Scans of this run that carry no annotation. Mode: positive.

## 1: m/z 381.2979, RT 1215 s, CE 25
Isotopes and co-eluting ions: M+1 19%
mz,intensity
85.0799,18
97.4833,20
145.6193,21
147.2391,19
147.5511,22
166.2441,22
212.2184,22
381.2962,100

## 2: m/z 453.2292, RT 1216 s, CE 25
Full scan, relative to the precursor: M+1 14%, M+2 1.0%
mz,intensity
102.1283,100

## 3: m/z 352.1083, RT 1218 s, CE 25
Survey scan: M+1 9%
mz,intensity
102.1283,100

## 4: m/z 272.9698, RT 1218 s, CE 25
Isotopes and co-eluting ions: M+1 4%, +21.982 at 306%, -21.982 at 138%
mz,intensity
80.9334,18
104.0353,19
149.8450,22
174.8041,17
180.2138,21
272.9684,100

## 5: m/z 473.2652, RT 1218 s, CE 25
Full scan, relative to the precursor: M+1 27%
mz,intensity
97.4817,100
159.0785,36
360.3702,38

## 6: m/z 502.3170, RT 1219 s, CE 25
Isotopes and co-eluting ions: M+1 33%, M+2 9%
mz,intensity
76.7810,12
84.6452,13
88.1128,100
97.4846,43
97.8363,13
120.6125,11
156.4825,13
384.4784,14
448.1093,15
500.7419,15

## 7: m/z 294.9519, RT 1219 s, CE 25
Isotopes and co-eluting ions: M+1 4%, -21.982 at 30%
mz,intensity
77.0189,4
98.9053,3
184.0533,4
263.8597,3
273.8406,4
277.2159,6
288.0473,4
294.9521,100

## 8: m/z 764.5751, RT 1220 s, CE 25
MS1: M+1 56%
mz,intensity
102.1283,100

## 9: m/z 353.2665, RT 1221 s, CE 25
mz,intensity
76.0334,14
88.9455,12
102.1282,50
103.1315,100
183.9022,12
353.2654,22

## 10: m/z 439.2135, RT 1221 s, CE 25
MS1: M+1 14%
mz,intensity
88.1128,38
102.1283,100

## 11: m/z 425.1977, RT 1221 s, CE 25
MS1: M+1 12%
mz,intensity
88.1128,100
102.1283,42
166.0835,4
315.2663,4

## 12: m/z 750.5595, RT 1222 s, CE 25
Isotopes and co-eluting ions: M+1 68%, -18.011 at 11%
mz,intensity
79.0356,3
88.1128,100
138.1342,4
370.3166,3
673.4471,4

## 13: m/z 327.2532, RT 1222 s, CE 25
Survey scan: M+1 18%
mz,intensity
80.9486,23
80.9932,18
81.0705,28
89.0602,65
95.0863,21
109.1018,31
111.1171,20
116.0881,21
127.1119,72
133.0867,38
271.2276,39
327.2519,100

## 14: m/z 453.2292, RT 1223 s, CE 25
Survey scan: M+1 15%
mz,intensity
102.1283,100

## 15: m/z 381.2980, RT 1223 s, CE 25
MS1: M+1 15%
mz,intensity
90.0720,17
137.0959,19
266.0099,18
381.2977,100

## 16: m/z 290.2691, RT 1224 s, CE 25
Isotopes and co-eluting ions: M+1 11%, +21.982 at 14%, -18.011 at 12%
mz,intensity
76.8864,4
173.0438,6
242.2479,11
290.2674,100

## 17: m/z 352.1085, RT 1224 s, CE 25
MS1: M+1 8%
mz,intensity
102.1283,100

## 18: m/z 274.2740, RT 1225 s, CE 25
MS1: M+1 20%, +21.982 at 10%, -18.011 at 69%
mz,intensity
175.9761,2
274.2742,100

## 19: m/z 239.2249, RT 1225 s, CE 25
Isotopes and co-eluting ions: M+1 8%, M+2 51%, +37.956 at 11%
mz,intensity
89.0606,12
95.0862,5
102.1284,100

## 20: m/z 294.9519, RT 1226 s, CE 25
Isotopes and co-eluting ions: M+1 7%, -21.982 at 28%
mz,intensity
82.0841,5
90.9772,5
109.1020,6
277.2174,12
294.9518,100

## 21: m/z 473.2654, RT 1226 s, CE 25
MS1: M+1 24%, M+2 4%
mz,intensity
113.1248,88
172.1620,96
305.3792,100
321.1437,99

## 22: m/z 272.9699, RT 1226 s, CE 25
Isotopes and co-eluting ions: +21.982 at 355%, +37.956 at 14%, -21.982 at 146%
mz,intensity
77.0355,26
77.1117,27
83.0865,33
126.9662,29
272.9701,100

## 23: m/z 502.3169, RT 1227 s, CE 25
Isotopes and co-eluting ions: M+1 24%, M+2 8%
mz,intensity
88.1128,100
97.4844,27
333.2952,12
429.8398,12

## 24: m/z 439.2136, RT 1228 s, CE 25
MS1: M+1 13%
mz,intensity
88.1128,42
102.1283,100

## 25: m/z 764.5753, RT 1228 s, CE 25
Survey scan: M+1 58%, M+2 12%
mz,intensity
102.1283,100

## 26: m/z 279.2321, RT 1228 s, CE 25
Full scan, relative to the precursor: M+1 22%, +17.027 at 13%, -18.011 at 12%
mz,intensity
80.9484,13
81.0706,19
93.0703,26
95.0861,42
109.1019,20
121.1018,29
123.1171,15
135.1165,19
139.1125,13
147.1158,15
149.0235,38
243.2114,21
261.2210,30
279.2312,100

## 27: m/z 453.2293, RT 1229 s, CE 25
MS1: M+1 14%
mz,intensity
102.1283,100

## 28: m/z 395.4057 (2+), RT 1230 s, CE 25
mz,intensity
337.8502,10
351.8658,5
386.8923,93
387.3938,28
395.4058,100
522.5979,4
732.7481,5

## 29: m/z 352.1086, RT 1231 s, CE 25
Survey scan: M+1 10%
mz,intensity
102.1283,100

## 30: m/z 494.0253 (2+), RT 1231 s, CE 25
mz,intensity
141.1024,19
184.1444,11
282.3158,100
327.3738,29
331.8497,12
353.3711,22
456.9848,13
472.5043,86
473.0063,34
485.5123,13
494.0234,14
565.6412,16
660.6781,24
705.7349,52

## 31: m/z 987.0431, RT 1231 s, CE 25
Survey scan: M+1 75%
mz,intensity
141.1025,14
184.1448,9
322.3466,8
327.3736,43
404.4008,8
422.4112,9
522.5971,8
548.6144,8
565.6395,33
660.6771,84
662.6926,7
705.7349,54
912.9570,8
987.0433,100

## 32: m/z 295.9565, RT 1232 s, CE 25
mz,intensity
90.9773,100
91.0227,15
140.1434,25
219.0765,17
252.8726,16

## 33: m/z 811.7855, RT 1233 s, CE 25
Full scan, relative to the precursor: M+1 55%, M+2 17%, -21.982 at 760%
mz,intensity
90.1925,1
90.1989,5
206.0715,2
811.7857,100

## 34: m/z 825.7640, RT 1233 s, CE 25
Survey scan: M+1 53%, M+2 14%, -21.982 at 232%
mz,intensity
140.1441,3
206.0726,3
226.9538,2
264.0551,1
714.9127,1
825.7661,100

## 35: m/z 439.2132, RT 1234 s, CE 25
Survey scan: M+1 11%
mz,intensity
88.1127,48
102.1283,100

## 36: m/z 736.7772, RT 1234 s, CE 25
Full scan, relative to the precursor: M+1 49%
mz,intensity
75.0925,11
84.0815,4
85.0766,3
154.1336,18
155.1181,11
172.1445,49
197.1771,6
215.1868,13
226.9529,4
522.5968,5
548.6130,17
565.6401,100
718.7675,26
736.7765,91

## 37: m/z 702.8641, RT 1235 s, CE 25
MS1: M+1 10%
mz,intensity
90.9772,8
158.9643,14
226.9516,100
294.9392,6
362.9265,21
430.9110,4

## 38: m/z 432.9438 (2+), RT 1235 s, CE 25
mz,intensity
89.0721,6
97.4816,33
141.1028,7
154.5242,6
197.1635,7
214.0192,6
337.8477,10
338.3509,10
367.3703,8
423.9281,22
424.4293,34
432.9445,100
505.8838,7
734.7387,8

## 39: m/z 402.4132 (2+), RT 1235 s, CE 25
mz,intensity
97.4853,10
122.1494,8
144.4969,8
203.4731,8
333.9052,8
355.1040,7
367.4568,9
393.8821,11
402.4139,100
579.6730,28

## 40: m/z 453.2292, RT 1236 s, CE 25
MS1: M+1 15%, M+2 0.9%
mz,intensity
102.1283,100

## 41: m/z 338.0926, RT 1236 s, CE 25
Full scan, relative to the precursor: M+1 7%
mz,intensity
88.1127,100
303.3048,4

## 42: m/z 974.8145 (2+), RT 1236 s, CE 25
mz,intensity
90.9775,8
97.4849,4
97.9423,4
158.9645,10
226.9516,100
294.9384,12
362.9266,78
430.9143,90
498.8999,16
559.9530,4
566.8890,15
634.8705,5
882.8922,4
1547.1674,5

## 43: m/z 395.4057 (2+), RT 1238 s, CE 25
mz,intensity
97.4790,4
97.4853,5
123.0919,3
337.8515,8
386.8920,97
387.3947,28
395.4056,100
522.5976,5
732.7403,7

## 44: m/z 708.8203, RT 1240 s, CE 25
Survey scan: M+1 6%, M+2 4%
mz,intensity
79.0245,5
164.9204,8
196.9096,5
232.9083,34
264.7231,4
300.8954,100
368.8827,50
436.8124,8
436.8684,37
487.8824,5
504.8536,8
577.3209,5

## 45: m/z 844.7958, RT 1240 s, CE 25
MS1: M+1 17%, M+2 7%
mz,intensity
140.8317,10
226.9516,16
232.9102,17
284.0664,11
290.6804,12
300.8952,100
368.8834,92
436.8708,75
504.8588,54
539.0749,13
572.8445,19
619.8741,11
635.6404,12
800.4166,12

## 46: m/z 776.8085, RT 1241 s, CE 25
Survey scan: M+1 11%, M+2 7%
mz,intensity
211.1868,8
232.9074,23
300.8953,100
323.2241,8
347.1367,8
368.8833,74
436.8151,12
436.8709,72
504.8575,27
686.2920,7
731.3523,8

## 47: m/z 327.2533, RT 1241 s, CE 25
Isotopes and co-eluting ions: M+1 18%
mz,intensity
89.0601,27
95.0863,26
109.1016,33
127.1119,25
327.2525,100

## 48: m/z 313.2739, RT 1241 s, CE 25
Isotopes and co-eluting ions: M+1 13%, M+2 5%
mz,intensity
95.0858,46
143.9226,32
167.0105,34
183.8805,32
210.1500,35
252.0683,42
271.2241,49
313.2728,100

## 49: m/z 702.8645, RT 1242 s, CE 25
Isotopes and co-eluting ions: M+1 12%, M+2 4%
mz,intensity
90.9773,7
158.9648,13
226.9286,4
226.9516,100
226.9744,5
275.9332,3
294.9402,4
362.8652,11
362.9260,21
430.8547,5
430.9153,5
530.7023,4

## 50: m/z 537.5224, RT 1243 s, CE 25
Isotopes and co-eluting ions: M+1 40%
mz,intensity
81.0707,13
123.0922,28
191.1772,13
225.1707,21
313.3601,15
433.1236,14
463.4370,44
537.5220,100

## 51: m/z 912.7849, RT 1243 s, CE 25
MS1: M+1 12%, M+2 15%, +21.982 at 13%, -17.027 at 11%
mz,intensity
88.9151,24
158.9640,30
226.9523,33
300.8952,88
356.3962,21
368.8815,89
436.8690,100
444.6971,23
459.0042,22
504.8563,93
572.8445,47
579.6657,44
579.7604,49
795.0240,22

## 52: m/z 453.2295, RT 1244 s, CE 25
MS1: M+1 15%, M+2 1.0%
mz,intensity
102.1283,100

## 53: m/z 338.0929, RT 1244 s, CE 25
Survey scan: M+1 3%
mz,intensity
88.1129,100
278.0671,11
304.8385,10

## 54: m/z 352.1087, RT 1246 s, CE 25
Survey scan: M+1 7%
mz,intensity
102.1283,100

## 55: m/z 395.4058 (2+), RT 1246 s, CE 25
mz,intensity
97.4827,29
116.5211,9
338.3514,10
386.8920,100
387.3935,26
395.4067,70
654.2167,13

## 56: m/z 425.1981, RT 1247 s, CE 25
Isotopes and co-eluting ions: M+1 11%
mz,intensity
88.1125,100
90.9774,63
97.0704,21
108.9292,23
220.9343,75
225.8511,22
288.9226,36

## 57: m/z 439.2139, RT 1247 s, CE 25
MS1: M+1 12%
mz,intensity
88.1127,34
102.1283,100
331.3691,7

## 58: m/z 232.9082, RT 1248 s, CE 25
mz,intensity
99.9517,4
164.9205,100

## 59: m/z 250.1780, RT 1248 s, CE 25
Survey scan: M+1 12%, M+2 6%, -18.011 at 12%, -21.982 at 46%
mz,intensity
77.9397,9
146.0233,9
204.9853,9
241.9878,12
250.1785,100

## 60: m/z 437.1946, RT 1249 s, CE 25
mz,intensity
85.0883,7
164.9209,15
232.9087,32
262.1249,6
300.8941,9
437.1931,100

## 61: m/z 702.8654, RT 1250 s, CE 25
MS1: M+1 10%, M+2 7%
mz,intensity
80.9153,8
150.8388,8
182.1943,8
226.9514,100
334.8775,8
362.8656,22
362.9268,10
442.1070,8
565.5184,9

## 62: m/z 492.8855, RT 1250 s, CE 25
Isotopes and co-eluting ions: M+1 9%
mz,intensity
138.0454,26
146.1416,26
174.1591,25
211.8884,27
220.9346,55
267.2202,26
275.0423,24
288.9225,100
297.2181,26

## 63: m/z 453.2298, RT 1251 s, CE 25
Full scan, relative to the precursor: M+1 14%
mz,intensity
102.1283,100
316.8707,9
357.0717,3
404.6910,3

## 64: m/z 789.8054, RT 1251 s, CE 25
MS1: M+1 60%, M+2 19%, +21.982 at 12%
mz,intensity
98.8590,5
123.0917,8
203.8071,4
207.1612,14
208.1451,6
225.1711,5
488.9089,5
522.5930,8
565.6400,12
715.7126,7
724.2329,5
789.8038,100

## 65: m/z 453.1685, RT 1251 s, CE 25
mz,intensity
102.1283,100
316.8716,4
453.1685,8

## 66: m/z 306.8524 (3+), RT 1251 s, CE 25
mz,intensity
85.8162,8
90.9771,9
97.4800,10
132.8019,7
162.2181,7
164.9183,75
164.9329,62
171.6598,7
245.2525,7
269.0157,7
288.8602,34
306.8545,100
637.5128,7
805.5658,8

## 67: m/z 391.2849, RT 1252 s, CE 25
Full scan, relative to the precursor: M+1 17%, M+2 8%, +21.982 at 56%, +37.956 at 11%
mz,intensity
149.0237,42
155.1764,28
198.2202,31
254.9003,100
283.9898,30
291.2725,29
340.8358,51

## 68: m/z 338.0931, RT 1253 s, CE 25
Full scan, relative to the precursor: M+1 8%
mz,intensity
88.1129,100
113.9013,10
129.0902,8
208.2233,9
303.3004,15

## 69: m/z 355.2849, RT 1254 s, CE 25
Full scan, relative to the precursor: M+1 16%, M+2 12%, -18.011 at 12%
mz,intensity
178.9695,56
223.5898,58
355.2834,100

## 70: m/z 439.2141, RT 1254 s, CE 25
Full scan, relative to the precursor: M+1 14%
mz,intensity
88.1126,40
102.1284,100
136.8526,7
293.7529,7

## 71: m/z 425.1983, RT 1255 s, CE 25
mz,intensity
88.1127,100
90.9773,63
109.8879,30
113.0975,31
119.1610,30
220.9342,70
251.8507,34
288.9214,63

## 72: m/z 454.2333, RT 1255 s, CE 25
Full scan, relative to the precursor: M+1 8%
mz,intensity
78.0352,23
97.1231,27
102.1282,100
103.1318,89
284.0132,27
345.7953,28

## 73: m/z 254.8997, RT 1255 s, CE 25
mz,intensity
95.0860,6
140.1544,5
164.9766,5
169.8256,6
186.9123,100
204.9230,33
215.9488,6
219.2103,7
237.1850,9

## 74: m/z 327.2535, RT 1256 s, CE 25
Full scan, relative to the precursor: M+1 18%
mz,intensity
89.0606,53
95.0863,59
109.1015,70
127.1120,83
183.8737,54
231.1577,49
298.3428,41
327.2515,100

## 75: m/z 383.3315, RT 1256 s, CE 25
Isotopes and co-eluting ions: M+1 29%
mz,intensity
83.0344,6
108.9696,5
205.9771,6
284.0336,6
326.3464,7
383.3310,100

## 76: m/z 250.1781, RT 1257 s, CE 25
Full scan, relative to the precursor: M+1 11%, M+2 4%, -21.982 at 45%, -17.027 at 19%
mz,intensity
120.8526,9
143.9388,8
241.9885,17
250.1783,100

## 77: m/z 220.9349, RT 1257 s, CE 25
mz,intensity
90.9774,100
187.2071,8

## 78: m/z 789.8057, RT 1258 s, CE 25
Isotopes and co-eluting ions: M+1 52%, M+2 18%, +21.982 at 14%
mz,intensity
111.8926,9
116.0384,7
207.1613,18
225.1718,9
296.6920,8
683.9271,9
789.8054,100

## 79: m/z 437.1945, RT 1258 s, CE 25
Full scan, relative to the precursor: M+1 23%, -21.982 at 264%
mz,intensity
83.5565,8
97.4829,12
196.4851,7
317.1563,10
342.1415,8
437.1931,100

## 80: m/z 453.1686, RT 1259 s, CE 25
mz,intensity
102.1283,100
153.1898,3
316.8693,8
453.1658,11

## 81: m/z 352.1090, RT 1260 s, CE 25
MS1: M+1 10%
mz,intensity
98.0693,8
102.1283,100
242.7469,9
248.8337,8

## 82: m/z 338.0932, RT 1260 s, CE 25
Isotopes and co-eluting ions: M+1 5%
mz,intensity
88.1127,100
156.8082,18
166.0706,18

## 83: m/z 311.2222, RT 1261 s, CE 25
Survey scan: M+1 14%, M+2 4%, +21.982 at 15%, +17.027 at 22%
mz,intensity
91.4692,69
97.4840,100
103.7763,67
107.6592,74
257.3052,65

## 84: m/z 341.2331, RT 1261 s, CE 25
mz,intensity
95.0860,100
98.0721,73
101.9337,88
179.2078,93
240.8485,81
261.2205,80
322.0027,80

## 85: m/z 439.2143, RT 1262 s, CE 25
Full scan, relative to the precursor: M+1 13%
mz,intensity
88.1128,26
102.1283,100
212.0148,7
399.2552,8

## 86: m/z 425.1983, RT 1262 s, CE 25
mz,intensity
88.1127,100
90.9774,58
102.1279,38
220.9352,80
231.1007,33
288.9216,35
296.0583,37
353.8965,34

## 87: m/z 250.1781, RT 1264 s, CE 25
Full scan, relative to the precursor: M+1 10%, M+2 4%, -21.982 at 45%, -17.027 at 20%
mz,intensity
90.0935,10
97.4804,18
101.5537,10
250.1783,100

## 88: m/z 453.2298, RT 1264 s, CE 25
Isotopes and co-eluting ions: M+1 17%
mz,intensity
102.1283,100
156.8505,3
301.2612,4
316.8694,11

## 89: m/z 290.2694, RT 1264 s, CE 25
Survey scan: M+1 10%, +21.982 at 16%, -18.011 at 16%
mz,intensity
111.0108,7
164.9221,7
242.2487,15
258.7917,8
290.2685,100

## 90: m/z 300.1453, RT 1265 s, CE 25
mz,intensity
97.4831,7
144.4707,6
178.6270,6
269.6480,6
300.1453,100

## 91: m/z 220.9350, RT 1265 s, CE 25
mz,intensity
90.9773,100

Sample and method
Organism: Homo sapiens
Instrument: Thermo Q Exactive Orbitrap
Sample: strain: RCC4; medium: DMEM with 10% fetal bovine serum; material: renal cancer cells; method: positive ion mode; extract: methanol-chloroform lipid extraction; genotype: STBD1 knockdown (shSTBD1)
Data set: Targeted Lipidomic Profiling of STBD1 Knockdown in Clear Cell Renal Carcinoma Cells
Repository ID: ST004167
